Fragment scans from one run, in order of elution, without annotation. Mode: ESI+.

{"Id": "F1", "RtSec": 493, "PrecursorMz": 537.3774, "ions": [[85.1026,139],[148.0753,122],[150.0982,122],[163.1119,192],[167.1102,116],[181.1624,155],[186.8441,122],[191.8889,116],[192.9632,106],[225.1283,142],[241.9718,119],[264.2610,106],[273.1408,139],[280.1886,112],[287.0527,208],[290.1124,116],[293.2093,132],[299.0539,112],[299.2560,146],[299.9522,146],[310.9589,155],[329.1789,116],[334.9739,126],[337.1083,112],[489.8007,199],[492.5341,136],[535.2941,248],[537.3727,999]]}

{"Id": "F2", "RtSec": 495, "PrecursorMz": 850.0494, "ions": [[167.9386,33],[175.9905,63],[191.9078,26],[212.9152,59],[227.9321,76],[228.9116,37],[236.9632,29],[243.9434,32],[245.9370,78],[246.9225,51],[248.9180,53],[257.0778,24],[287.9948,29],[289.9431,25],[299.9276,36],[319.9380,38],[359.9416,25],[471.9575,29],[523.9559,25],[544.9679,38],[563.9686,54],[583.9732,58],[593.5701,29],[675.9899,58],[807.9985,999],[809.0012,173],[809.9929,39],[850.0468,113]]}

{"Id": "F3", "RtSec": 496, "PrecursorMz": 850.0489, "ions": [[154.9971,31],[164.9550,37],[175.9883,39],[185.9513,41],[206.9688,39],[227.9257,110],[228.9239,29],[234.9638,29],[236.9632,57],[238.9548,42],[243.9403,49],[245.9354,113],[246.9222,70],[247.0028,29],[247.9350,67],[248.9157,34],[299.9311,69],[319.9353,41],[431.9382,42],[543.9650,83],[593.5563,33],[655.9719,69],[675.9717,122],[676.9937,35],[693.9804,42],[808.0010,999],[809.0137,167],[850.0488,78]]}

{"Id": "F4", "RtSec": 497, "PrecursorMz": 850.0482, "ions": [[141.0920,35],[149.9515,53],[155.9838,53],[164.9620,40],[173.9930,47],[181.9600,50],[212.9235,69],[227.9296,114],[228.9105,89],[229.9260,38],[238.9465,37],[245.9370,240],[246.9231,74],[247.9316,97],[282.2811,50],[299.9270,94],[319.9323,60],[359.9471,54],[388.9939,50],[451.9568,65],[543.9604,53],[563.9672,44],[569.7036,36],[675.9828,160],[694.0071,47],[807.9995,999],[808.9319,43],[809.0051,226]]}

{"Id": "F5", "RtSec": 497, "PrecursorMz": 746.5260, "ions": [[81.0318,933],[87.0424,224],[99.0813,637],[101.0971,353],[115.0751,261],[117.0921,784],[157.1042,999],[175.1347,603],[177.1178,253],[186.1263,658],[215.1555,250],[233.1775,669],[273.1883,256],[313.2079,281],[331.2107,264],[389.2522,810],[429.2814,221],[447.2975,545],[505.3320,606],[563.3898,373],[564.3782,221],[621.4246,795],[622.4348,319],[679.4602,399],[681.4901,215],[737.5094,454],[738.4962,347],[744.8401,281]]}

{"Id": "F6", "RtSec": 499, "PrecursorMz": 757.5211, "ions": [[82.9448,31],[87.0459,35],[101.0635,29],[117.0907,44],[121.0648,30],[122.9780,27],[155.0799,33],[157.1008,30],[178.9294,28],[179.0699,34],[184.0759,246],[185.0701,28],[233.1807,30],[244.1661,60],[249.1906,28],[305.7128,28],[383.3743,28],[402.1178,28],[437.2541,31],[485.3573,28],[505.3389,40],[506.3246,33],[514.8849,28],[563.3760,30],[569.2224,28],[603.4181,36],[679.1285,29],[757.5204,999]]}

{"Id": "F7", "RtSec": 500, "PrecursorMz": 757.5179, "ions": [[99.0789,29],[115.0805,27],[123.0830,26],[125.0008,37],[154.0847,27],[157.1257,41],[164.0806,24],[171.1182,26],[174.0751,27],[184.0732,62],[186.1300,29],[215.1485,30],[237.0199,29],[239.1241,23],[242.9735,32],[267.0601,21],[271.1489,22],[273.1705,21],[311.7165,21],[389.2520,64],[390.3457,25],[445.2798,33],[447.2891,31],[449.0677,23],[450.0674,21],[563.3747,41],[619.4049,40],[757.5157,999]]}

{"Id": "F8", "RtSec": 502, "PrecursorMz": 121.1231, "ions": [[76.9327,699],[80.9290,575],[97.0097,824],[106.0171,974],[107.1314,724],[115.9647,999],[117.9764,824]]}

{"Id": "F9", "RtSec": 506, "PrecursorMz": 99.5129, "ions": [[78.9997,188],[79.9511,54],[80.9394,47],[81.0565,50],[84.0883,70],[88.0063,519],[89.0022,266],[89.0844,33],[97.0110,999],[98.0083,509]]}

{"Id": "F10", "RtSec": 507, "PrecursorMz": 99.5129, "ions": [[78.9978,53],[79.9982,44],[83.9978,48],[84.9939,48],[86.9112,44],[88.0055,403],[89.0009,195],[90.9230,57],[97.0107,999],[97.0794,50],[98.0077,210]]}

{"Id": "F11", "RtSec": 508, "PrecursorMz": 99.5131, "ions": [[78.9998,259],[88.0047,561],[89.0034,51],[92.9494,71],[97.0103,999],[98.0067,49]]}

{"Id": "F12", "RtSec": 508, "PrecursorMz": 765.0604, "ions": [[79.0641,138],[81.0739,83],[87.0449,316],[99.0812,393],[101.0956,313],[108.0850,722],[115.0756,385],[117.0922,999],[118.0955,156],[137.1074,640],[157.1234,173],[166.1297,350],[175.1335,417],[176.1432,85],[195.1487,224],[204.1552,206],[213.0062,67],[231.1609,188],[233.1755,348],[251.1881,111],[289.2031,93],[291.2266,95],[347.2439,101],[367.2687,200],[425.3072,135],[463.2623,77],[484.3584,74],[593.5507,79]]}

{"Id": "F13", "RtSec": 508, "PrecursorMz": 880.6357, "ions": [[79.0544,43],[83.0851,41],[95.0843,52],[121.1041,45],[127.9553,41],[163.0649,38],[223.0548,41],[254.2532,50],[254.2904,49],[255.2591,41],[264.2699,99],[266.2855,351],[272.2580,97],[284.2977,200],[285.3004,81],[340.9445,48],[357.0763,48],[435.2275,39],[490.5211,43],[538.5200,623],[539.5297,222],[540.5152,64],[540.5574,41],[556.5294,999],[557.5351,385],[558.5417,172],[565.0803,45],[718.5980,48]]}

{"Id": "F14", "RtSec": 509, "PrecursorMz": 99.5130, "ions": [[79.0002,48],[79.9934,37],[88.0058,442],[89.0029,98],[97.0104,999],[98.0078,204]]}

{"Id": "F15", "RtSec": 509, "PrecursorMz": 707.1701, "ions": [[123.0755,46],[140.0746,55],[184.0661,47],[191.0042,55],[207.0332,64],[208.0302,56],[209.0388,45],[223.0683,92],[225.0463,77],[249.9855,60],[265.0186,60],[283.0475,75],[285.0081,76],[299.0641,65],[300.0666,80],[301.0661,43],[355.0470,46],[355.0745,45],[357.0634,68],[360.0372,44],[373.1047,91],[431.0932,85],[448.1343,55],[538.2690,62],[579.9885,60],[693.4985,48],[705.5341,105],[707.1672,999]]}

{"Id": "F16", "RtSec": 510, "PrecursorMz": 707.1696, "ions": [[90.9802,30],[91.0575,27],[150.0481,27],[194.0011,34],[223.0657,74],[224.0694,34],[225.0607,35],[267.0023,55],[269.0039,32],[282.0597,29],[299.0628,42],[301.0626,100],[343.9258,28],[355.0703,61],[356.0726,82],[357.0726,67],[359.0389,49],[370.3563,29],[371.1068,77],[372.1093,74],[373.1022,106],[375.0986,34],[429.0967,43],[431.0881,31],[432.0949,54],[446.1523,28],[705.4696,30],[707.1685,999]]}

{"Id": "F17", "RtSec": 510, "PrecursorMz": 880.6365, "ions": [[95.0829,32],[97.0283,59],[97.1000,30],[136.1191,30],[168.1721,51],[184.1582,31],[190.9030,60],[194.2029,35],[254.2484,30],[266.2841,186],[267.2873,77],[272.2575,63],[281.0434,34],[284.2959,182],[300.0603,46],[386.2212,41],[419.0094,35],[508.5172,35],[520.5040,88],[538.5219,340],[539.5262,142],[540.5244,40],[556.5322,999],[557.5350,375],[558.5253,68],[603.9034,35],[609.2036,39],[842.5440,33]]}

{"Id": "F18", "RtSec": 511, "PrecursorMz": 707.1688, "ions": [[75.0433,65],[131.0814,74],[168.9949,88],[211.0129,76],[225.0463,145],[247.1682,71],[263.0934,74],[265.1586,95],[287.0379,94],[297.0887,106],[299.0638,169],[353.9398,90],[356.0693,106],[357.0701,102],[359.0273,83],[359.0826,71],[371.1041,81],[387.1571,74],[408.7470,78],[455.4405,85],[477.2834,94],[579.9750,90],[580.0093,99],[622.0126,64],[692.6613,111],[704.5372,65],[705.5295,94],[707.1754,999]]}

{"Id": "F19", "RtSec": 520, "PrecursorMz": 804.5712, "ions": [[81.0314,521],[87.0422,188],[99.0804,451],[115.0760,201],[117.0923,620],[157.1022,148],[157.1237,387],[175.1347,237],[186.1244,999],[215.1479,315],[233.1769,362],[264.2704,136],[331.2116,219],[371.2385,134],[389.2525,598],[447.2901,493],[448.3023,154],[505.3344,427],[506.3394,179],[563.3786,277],[564.3870,178],[621.4259,455],[622.4155,169],[641.6306,163],[679.4615,526],[680.4709,148],[737.5053,299],[795.5413,267]]}

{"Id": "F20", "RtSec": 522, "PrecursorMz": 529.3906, "ions": [[87.0463,513],[99.0801,161],[101.0955,171],[108.0856,718],[114.0600,117],[115.0752,325],[117.0912,999],[155.0759,114],[157.0144,174],[157.1171,111],[171.0126,117],[175.1357,707],[176.1371,251],[211.1338,104],[215.1691,107],[218.1295,148],[233.1737,161],[245.1614,111],[251.9099,114],[261.1173,101],[304.0255,114],[350.7785,104],[368.2761,114],[388.1899,124],[426.7919,111],[483.1289,164],[495.3664,107],[529.3887,114]]}

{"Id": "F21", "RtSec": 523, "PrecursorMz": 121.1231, "ions": [[88.0059,999],[97.0082,821],[116.9717,999],[118.9725,733]]}

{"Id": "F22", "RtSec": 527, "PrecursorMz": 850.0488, "ions": [[175.9883,47],[212.9252,26],[227.9295,24],[245.9357,34],[246.9195,45],[247.9360,23],[248.9180,32],[250.9103,32],[299.9271,43],[319.9345,28],[328.9642,20],[342.9566,24],[439.9952,27],[523.9540,23],[543.9712,67],[563.9934,32],[655.9669,27],[665.6287,41],[675.9799,111],[683.6343,51],[684.6500,27],[695.9850,24],[807.8965,29],[808.0015,999],[809.0045,236],[810.0186,36],[850.0493,94]]}

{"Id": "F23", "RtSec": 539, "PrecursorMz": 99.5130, "ions": [[88.0058,999],[89.0025,210],[90.0022,91],[93.0035,95],[93.0562,98],[94.9408,69],[97.0095,994]]}

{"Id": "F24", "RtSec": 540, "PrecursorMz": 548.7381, "ions": [[75.9354,116],[76.9329,171],[87.0423,249],[99.0815,297],[101.0969,242],[108.0843,476],[115.0751,355],[116.0806,143],[117.0920,999],[117.9637,201],[133.9762,103],[137.1117,403],[143.0797,101],[165.0858,121],[165.1755,169],[175.1334,279],[176.1337,194],[187.0253,101],[194.1545,106],[233.1731,128],[247.9377,164],[249.0096,106],[284.1176,123],[424.9796,194],[471.9886,257],[536.9510,101],[536.9942,196],[537.5045,123]]}

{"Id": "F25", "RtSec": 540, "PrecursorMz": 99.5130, "ions": [[76.9433,45],[78.9867,43],[79.0042,74],[88.0049,380],[89.0009,87],[93.0036,45],[97.0100,999],[98.0001,50]]}

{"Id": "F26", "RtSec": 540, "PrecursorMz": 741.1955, "ions": [[108.0875,100],[147.0676,154],[149.0460,442],[167.0565,340],[168.0560,103],[207.0317,93],[221.0865,93],[225.0457,264],[239.0970,328],[262.2532,114],[267.0013,196],[281.0531,259],[282.0511,131],[283.0382,122],[295.1034,90],[299.0633,999],[300.0653,416],[301.0608,248],[326.9680,93],[341.0204,95],[355.0746,301],[359.0297,229],[360.0276,183],[415.0384,235],[429.0927,404],[430.0909,100],[503.1047,246],[504.1112,143]]}

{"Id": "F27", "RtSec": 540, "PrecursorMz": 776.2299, "ions": [[80.0048,148],[113.0634,155],[167.0559,237],[207.0375,385],[223.0687,163],[223.1019,138],[225.0436,437],[226.9080,183],[243.9390,152],[267.0068,173],[281.0548,204],[285.0135,381],[299.0637,406],[355.0718,536],[356.0777,218],[359.0369,362],[371.0646,150],[371.1036,595],[372.1060,161],[373.1033,183],[429.0908,181],[430.0876,214],[445.1265,404],[446.1241,140],[504.1052,165],[693.9934,999],[695.0006,229],[736.0267,144]]}

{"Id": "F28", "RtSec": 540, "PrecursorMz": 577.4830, "ions": [[80.9504,79],[83.0860,93],[93.0689,105],[103.0515,90],[109.1003,67],[117.0913,148],[118.0933,71],[121.1035,110],[123.1168,77],[126.1282,72],[129.0710,69],[143.0882,72],[163.1158,84],[168.1472,77],[181.1590,88],[189.0103,127],[190.9001,69],[199.1658,121],[265.2431,119],[296.2574,72],[297.2831,195],[317.2447,67],[324.2919,96],[346.8159,81],[407.2574,67],[516.6715,103],[575.4170,153],[577.4796,999]]}

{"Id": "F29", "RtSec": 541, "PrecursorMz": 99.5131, "ions": [[78.9984,24],[88.0054,360],[88.0608,48],[97.0103,999],[98.0058,173]]}

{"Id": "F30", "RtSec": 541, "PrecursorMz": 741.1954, "ions": [[147.0676,128],[149.0461,357],[150.0478,87],[167.0586,278],[168.0593,111],[225.0455,213],[226.0432,106],[239.0960,388],[265.0195,102],[266.9984,137],[281.0516,167],[285.0122,100],[299.0643,999],[300.0633,366],[301.0613,163],[313.1172,98],[344.9752,96],[355.0748,330],[356.0740,113],[359.0276,331],[415.0386,366],[416.0387,179],[417.0365,94],[429.0924,319],[430.1002,204],[503.1072,250],[504.1070,93],[505.1160,89]]}

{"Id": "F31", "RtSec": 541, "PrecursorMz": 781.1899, "ions": [[85.1008,77],[162.9112,94],[190.9975,81],[216.9503,79],[227.0380,83],[236.9561,101],[243.9405,118],[246.9225,90],[267.9968,118],[268.9934,85],[283.0296,261],[285.0110,90],[299.0633,122],[315.9496,126],[355.0781,94],[357.0736,128],[371.1051,122],[373.0606,79],[374.0887,86],[431.0892,116],[449.9493,83],[561.9764,139],[605.5540,79],[693.9939,999],[694.9963,152],[736.0520,186],[737.0349,81],[781.1967,349]]}

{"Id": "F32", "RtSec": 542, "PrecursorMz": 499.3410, "ions": [[115.9655,34],[123.0454,102],[123.1204,67],[127.0742,42],[128.9635,34],[137.0536,53],[147.9655,50],[149.0559,54],[162.1344,38],[165.1173,42],[173.0244,44],[188.9770,33],[214.0349,37],[224.1004,32],[243.1369,57],[243.9940,58],[251.1189,38],[253.1123,29],[302.8490,42],[329.8123,46],[332.9928,40],[357.7236,54],[359.6954,49],[420.7357,44],[457.1625,41],[481.5454,33],[497.2731,45],[499.3421,999]]}

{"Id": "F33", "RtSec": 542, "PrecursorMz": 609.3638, "ions": [[83.0902,47],[97.0635,61],[103.0556,38],[113.0975,34],[130.0876,40],[131.0737,53],[153.0332,43],[161.1400,37],[163.0801,37],[172.9803,41],[203.1298,41],[211.1534,37],[228.9958,58],[258.1080,70],[268.8759,41],[270.9328,38],[280.0687,39],[283.2649,50],[287.1096,39],[407.3169,40],[425.1812,36],[428.4009,35],[532.3315,35],[564.5585,37],[606.4395,55],[606.4894,35],[607.3850,56],[609.3636,999]]}

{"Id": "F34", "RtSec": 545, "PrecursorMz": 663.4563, "ions": [[121.1057,71],[137.1038,75],[147.1171,131],[182.9130,74],[209.1098,72],[251.0453,96],[307.1157,123],[317.1360,79],[327.0812,687],[328.0811,109],[355.2749,80],[363.1729,104],[383.1487,428],[384.1461,165],[439.2065,904],[440.2042,214],[443.2555,75],[495.2689,365],[496.2650,195],[497.2844,132],[551.3306,485],[552.3306,160],[607.3897,999],[608.3978,370],[609.3945,74],[630.6190,96],[661.5392,300],[663.4484,793]]}

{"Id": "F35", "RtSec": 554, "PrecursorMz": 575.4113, "ions": [[79.0651,138],[81.0313,415],[87.0461,466],[95.0852,148],[99.0798,508],[101.0963,240],[108.0873,999],[115.0755,450],[117.0936,459],[135.1187,125],[137.1079,300],[157.1114,113],[158.1283,122],[166.1298,383],[175.1367,508],[177.1216,99],[186.1231,291],[224.1724,117],[233.1772,305],[255.1487,125],[282.2858,111],[317.8392,113],[389.2540,164],[413.3750,111],[447.2895,208],[505.3314,184],[545.3642,109],[563.3773,117]]}

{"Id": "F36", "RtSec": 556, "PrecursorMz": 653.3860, "ions": [[97.1017,80],[101.0584,42],[123.1109,54],[126.0289,45],[135.1191,43],[167.1082,39],[176.9927,36],[183.0554,41],[199.1280,42],[209.9791,36],[217.0243,55],[218.0757,37],[227.1592,37],[247.0441,39],[249.1408,37],[279.8101,49],[301.0784,42],[326.2661,39],[332.8891,59],[337.1344,55],[346.9875,40],[353.2402,37],[357.0580,51],[359.1716,49],[631.6340,48],[650.4942,46],[650.5539,54],[653.3869,999]]}

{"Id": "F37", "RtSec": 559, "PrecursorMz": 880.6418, "ions": [[81.0697,106],[87.0437,249],[99.0809,429],[101.0971,217],[108.0864,778],[115.0768,463],[116.0797,89],[117.0916,999],[118.0950,108],[137.1070,512],[157.1253,186],[159.1383,123],[166.1297,424],[175.1344,714],[176.1393,102],[195.1508,300],[204.1542,229],[224.1709,77],[231.1619,73],[233.1750,607],[234.1828,65],[262.1976,98],[291.2183,169],[309.2280,71],[349.2579,90],[367.2727,114],[425.3108,98],[483.3602,122]]}

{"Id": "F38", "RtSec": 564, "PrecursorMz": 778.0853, "ions": [[111.9774,70],[117.0940,62],[125.0652,72],[157.1061,72],[164.9613,61],[166.0549,68],[185.9500,81],[208.0297,65],[216.9575,67],[224.9364,67],[226.9164,65],[238.9570,72],[241.0910,74],[243.9430,141],[245.9313,87],[256.9666,107],[297.9331,71],[327.9891,65],[380.2495,62],[429.9509,104],[561.9779,64],[579.9882,70],[590.1307,65],[693.9910,999],[694.9866,72],[695.0206,85],[736.0307,176],[737.0483,124]]}

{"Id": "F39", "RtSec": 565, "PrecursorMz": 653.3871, "ions": [[95.8967,43],[123.0439,33],[147.0684,41],[167.0685,34],[169.0493,48],[173.0655,36],[175.0921,35],[177.1153,37],[184.0741,46],[184.1206,41],[185.1201,35],[215.0470,34],[225.0488,45],[263.2545,36],[266.2810,36],[287.1561,35],[299.2753,51],[315.1430,48],[320.3129,41],[353.2104,33],[618.5652,43],[632.6154,39],[632.6293,51],[634.5727,53],[636.5905,102],[650.5464,48],[650.6422,60],[653.3890,999]]}

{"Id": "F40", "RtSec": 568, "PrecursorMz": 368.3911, "ions": [[81.0742,82],[84.0929,103],[91.0550,80],[93.0680,70],[97.1068,109],[99.1177,125],[109.1025,125],[119.0857,142],[124.0390,111],[133.1026,86],[135.1166,119],[147.1180,162],[151.1552,76],[153.0539,82],[165.1639,86],[181.1230,78],[194.0819,74],[201.0685,90],[211.9984,88],[216.1916,70],[248.9932,84],[250.9757,78],[285.0122,216],[299.0559,92],[355.0636,109],[356.0691,158],[356.2157,84],[368.3920,999]]}

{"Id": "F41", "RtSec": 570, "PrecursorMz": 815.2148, "ions": [[147.0673,150],[149.0466,336],[167.0582,162],[221.0857,160],[225.0457,261],[239.0975,408],[240.0986,103],[266.9960,190],[268.9776,130],[281.0501,254],[282.0545,98],[283.0294,115],[285.0114,220],[299.0637,776],[300.0586,124],[301.0582,117],[326.9667,116],[341.0155,104],[344.9818,222],[355.0732,999],[356.0750,450],[357.0625,95],[358.0734,90],[359.0305,164],[360.0265,97],[429.0916,199],[503.1075,128],[813.6424,164]]}

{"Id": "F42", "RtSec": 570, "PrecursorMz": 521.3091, "ions": [[87.0464,56],[95.0878,81],[128.9907,36],[135.0847,36],[147.0648,56],[149.0447,63],[150.0047,41],[180.9019,42],[191.0034,90],[196.9852,46],[215.1755,35],[223.0603,135],[225.0458,117],[227.0246,51],[239.0957,43],[268.3015,43],[279.1406,43],[284.3016,38],[285.1340,35],[299.0630,227],[299.1296,36],[300.0691,71],[301.0580,48],[326.9638,37],[344.9801,68],[360.0231,41],[518.4427,41],[521.3092,999]]}

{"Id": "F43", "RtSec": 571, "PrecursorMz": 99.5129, "ions": [[79.0033,319],[88.0055,957],[89.0009,542],[97.0104,999],[98.0083,457]]}

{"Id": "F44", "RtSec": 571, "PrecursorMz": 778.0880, "ions": [[81.0713,70],[137.9912,82],[185.0406,72],[225.9309,73],[228.9142,92],[236.9616,77],[243.9502,126],[245.9430,98],[248.0969,73],[309.2769,139],[355.0745,82],[371.2502,83],[421.3598,79],[449.9802,102],[467.3118,73],[475.1277,120],[476.1286,98],[477.1331,88],[522.8953,70],[603.5060,77],[606.5147,197],[693.9887,999],[694.0539,113],[694.9989,114],[721.3654,89],[736.0370,183],[737.0419,177],[778.0776,79]]}

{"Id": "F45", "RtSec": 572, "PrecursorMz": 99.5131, "ions": [[87.9859,132],[88.0034,823],[89.0025,151],[97.0100,999],[98.0114,118]]}

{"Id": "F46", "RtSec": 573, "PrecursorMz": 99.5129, "ions": [[78.9988,231],[79.0225,59],[88.0050,532],[89.0014,57],[97.0102,999],[98.0103,100]]}

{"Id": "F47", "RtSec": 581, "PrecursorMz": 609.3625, "ions": [[87.0445,470],[97.0637,63],[99.0808,385],[101.0965,100],[108.0863,712],[115.0755,204],[115.9651,68],[117.0915,999],[118.0940,54],[121.1009,58],[137.1077,294],[157.1237,105],[159.1408,55],[166.1298,107],[175.1351,393],[215.1777,57],[231.1627,67],[233.1772,174],[234.1867,57],[264.2430,50],[266.2858,85],[267.2893,58],[389.2584,53],[425.3170,51],[563.3920,65],[588.6086,64],[606.6207,51],[609.3628,809]]}

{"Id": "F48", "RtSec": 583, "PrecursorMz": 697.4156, "ions": [[90.9778,52],[109.0626,42],[161.0835,53],[174.9959,43],[179.0848,47],[183.0670,45],[194.0258,58],[200.2055,43],[214.0930,43],[219.1438,47],[220.8334,42],[225.0485,90],[233.0529,43],[257.2223,49],[267.9975,47],[278.9786,45],[287.1228,45],[297.1000,42],[305.2082,43],[322.9174,45],[336.8171,50],[347.1931,43],[359.2041,66],[463.2127,45],[495.4743,43],[619.6937,43],[666.6398,52],[697.4185,999]]}

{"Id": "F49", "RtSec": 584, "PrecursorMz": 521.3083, "ions": [[81.0739,58],[99.0453,48],[117.9394,52],[121.1075,89],[123.1174,70],[147.0655,70],[149.0324,54],[151.0407,80],[167.0554,86],[183.0629,89],[185.0399,51],[195.1373,53],[207.0337,102],[209.0116,76],[209.0355,75],[221.0990,63],[223.0644,195],[224.0670,84],[225.0426,143],[243.8748,49],[269.0968,52],[281.0522,125],[285.0107,66],[299.0612,328],[326.9727,64],[344.9801,80],[503.4908,71],[521.3107,999]]}

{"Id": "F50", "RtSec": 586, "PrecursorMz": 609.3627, "ions": [[81.0317,34],[99.0810,44],[107.0885,66],[108.0861,183],[111.0426,31],[113.0648,41],[115.0779,33],[117.0914,173],[121.0594,29],[127.1194,38],[129.0739,51],[134.1057,29],[137.1082,74],[157.1058,30],[173.1011,30],[175.1367,77],[275.1306,36],[277.2026,30],[329.2482,41],[339.2932,37],[389.2509,35],[451.2575,32],[577.5098,70],[588.6008,40],[606.6050,35],[607.2562,35],[607.3521,36],[609.3609,999]]}

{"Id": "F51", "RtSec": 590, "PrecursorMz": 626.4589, "ions": [[79.0536,63],[87.0427,327],[99.0804,333],[101.1005,67],[108.0870,777],[115.0763,241],[116.0822,78],[117.0906,999],[118.0928,136],[137.1067,171],[145.0866,74],[163.0841,62],[166.1309,139],[167.0574,94],[175.1362,643],[176.1372,93],[191.0060,99],[224.1732,66],[233.1755,203],[265.2562,144],[311.2959,71],[341.1757,83],[349.2686,90],[361.2015,66],[367.2738,64],[368.2719,104],[623.0355,161],[624.0311,84]]}

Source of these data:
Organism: Homo sapiens
Acquired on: maXis
Clinical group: rotavirus vaccine responder
Material: stool
Treatment: antibiotic use: <6 months
Extract: 90% ethanol
Cesarean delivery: Yes
Dataset: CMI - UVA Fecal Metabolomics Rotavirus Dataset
